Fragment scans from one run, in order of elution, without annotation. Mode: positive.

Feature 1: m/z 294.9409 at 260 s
mass	I(rel)
87.0433	48
90.9775	100
103.0817	32
121.0982	40
158.9635	75
172.1009	48
208.1706	46
209.1471	41
226.9539	52
236.0970	31
249.1532	39
254.1163	31
293.1583	38
293.1868	32

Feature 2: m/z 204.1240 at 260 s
mass	I(rel)
88.0441	28
101.0611	27
130.0877	31
133.9823	27
158.0814	34
160.9844	26
162.0658	26
163.8882	25
174.0962	28
179.9846	36
181.9773	30
187.1007	32
189.1021	31
204.1235	100

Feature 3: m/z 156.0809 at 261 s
mass	I(rel)
100.0781	21
113.1065	19
138.9782	19
139.0931	14
156.0805	100

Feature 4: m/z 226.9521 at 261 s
mass	I(rel)
90.9767	100
91.9824	14
108.9922	18
109.1079	14
127.1111	14
148.1290	14
151.1472	13
153.0893	13
158.9666	67
176.9777	13
206.1101	13
207.1476	13
209.1580	12
211.0922	15

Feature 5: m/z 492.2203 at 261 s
mass	I(rel)
172.0968	27
194.0829	15
203.8926	18
226.9545	19
251.1218	14
252.1396	19
254.1021	50
255.1009	21
261.1098	100
262.1183	19
265.9682	14
273.2676	14
310.8369	21
365.1378	21

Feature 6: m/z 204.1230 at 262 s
mass	I(rel)
77.9296	4
87.0449	42
101.0599	35
130.1098	11
163.0010	32
163.0974	36
164.1172	28
171.9437	35
179.9951	36
182.9681	40
204.1250	100

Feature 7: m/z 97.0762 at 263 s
mass	I(rel)
80.0020	29
93.8973	3
97.0770	100

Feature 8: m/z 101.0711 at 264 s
mass	I(rel)
100.0720	19
100.0939	12
101.0698	100

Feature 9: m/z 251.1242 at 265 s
mass	I(rel)
123.0774	15
132.0789	15
162.1062	15
163.0975	19
173.1006	14
183.0435	14
183.1107	24
184.8934	10
184.9826	18
185.1152	12
205.0868	14
223.0958	14
249.1489	25
251.1277	100

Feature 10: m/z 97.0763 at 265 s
mass	I(rel)
81.0690	44
97.0775	100

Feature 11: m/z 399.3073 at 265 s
mass	I(rel)
140.0702	14
164.0740	13
172.0924	14
184.8851	26
219.8206	16
233.9145	14
253.1409	17
261.1134	20
335.3228	14
351.3282	15
355.1734	21
397.1691	19
397.2444	17
399.3106	100

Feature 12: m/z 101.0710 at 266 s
mass	I(rel)
100.0758	18
100.1077	23
101.0705	100
101.1037	30

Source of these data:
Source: Homo sapiens
Acquired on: maXis (Bruker Daltonics maXis series)
Preparation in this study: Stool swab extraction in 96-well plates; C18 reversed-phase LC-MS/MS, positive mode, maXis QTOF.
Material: human stool
Project: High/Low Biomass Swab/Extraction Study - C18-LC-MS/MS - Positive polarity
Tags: HighBiomass, LowBiomass
